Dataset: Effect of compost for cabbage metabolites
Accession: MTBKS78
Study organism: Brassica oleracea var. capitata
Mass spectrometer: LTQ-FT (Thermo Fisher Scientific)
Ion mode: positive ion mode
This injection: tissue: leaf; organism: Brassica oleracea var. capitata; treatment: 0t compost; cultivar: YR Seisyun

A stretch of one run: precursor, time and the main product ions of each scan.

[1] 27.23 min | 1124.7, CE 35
Product m/z	I(rel)
863.5	23
994.6	66
995.7	74
1037.6	28
1038.7	44
1065.7	840
1066.7	999
1095.7	41
1096.7	37
1105.7	210
1106.7	245

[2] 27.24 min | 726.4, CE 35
Product m/z	I(rel)
374.1	364
417.0	244
474.4	331
499.5	491
563.3	767
564.3	770
574.3	340
609.3	882
627.4	976
628.4	999
635.2	702
664.5	317
679.6	474
707.9	381

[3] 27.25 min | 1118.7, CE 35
Product m/z	I(rel)
585.4	172
828.1	627
836.2	687
956.4	673
968.0	157
970.1	230
989.9	999
1077.2	438
1082.7	653
1100.6	202
1102.0	639

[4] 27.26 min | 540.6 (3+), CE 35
Product m/z	I(rel)
181.2	169
184.3	346
209.7	380
327.1	286
328.5	255
352.0	176
427.8	252
472.2	349
509.6	702
512.5	194
521.2	287
522.7	495
671.8	999
736.6	283

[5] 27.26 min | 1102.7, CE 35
Product m/z	I(rel)
339.1	61
485.3	198
486.3	156
607.4	68
647.3	220
648.3	155
665.2	999
666.2	331
891.8	69
892.5	99
1043.4	134
1044.5	113
1083.6	190
1084.6	269

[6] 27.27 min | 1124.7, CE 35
Product m/z	I(rel)
863.4	25
864.5	23
994.6	75
995.7	64
1037.8	40
1038.7	26
1065.7	999
1066.6	811
1095.7	37
1096.8	29
1105.7	231
1106.7	199

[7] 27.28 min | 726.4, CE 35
Product m/z	I(rel)
264.9	185
383.4	264
485.0	231
564.3	273
609.2	629
627.4	999
628.6	344
652.8	225
654.8	261
659.9	185
669.3	343
682.7	323
694.2	220
707.8	495

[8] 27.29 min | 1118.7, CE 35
Product m/z	I(rel)
359.3	117
381.0	483
747.7	163
776.2	189
839.7	999
857.3	485
893.3	184
901.2	202
1040.4	203
1047.2	802
1082.1	125

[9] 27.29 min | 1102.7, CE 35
Product m/z	I(rel)
485.3	244
486.3	170
607.4	109
647.3	313
648.4	147
665.3	999
666.3	350
891.4	75
892.4	121
971.5	66
1043.4	140
1044.5	94
1083.5	165
1084.6	332

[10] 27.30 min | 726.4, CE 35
Product m/z	I(rel)
275.4	516
308.5	352
530.2	449
550.3	319
564.5	847
579.4	344
609.2	665
622.3	320
627.3	863
628.8	999
639.6	499
645.3	628
707.6	345
709.0	319

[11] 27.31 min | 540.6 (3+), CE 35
Product m/z	I(rel)
277.5	999
304.3	382
309.5	539
312.0	382
327.0	783
379.4	382
428.2	775
496.6	884
512.3	923
522.4	428
523.2	569
562.3	782
628.3	359
736.7	537

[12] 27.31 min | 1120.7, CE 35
Product m/z	I(rel)
570.6	548
604.5	162
765.3	651
798.4	258
863.6	174
878.3	189
879.5	344
964.7	194
989.9	217
994.8	522
1010.2	483
1033.5	999
1056.8	343
1093.8	648
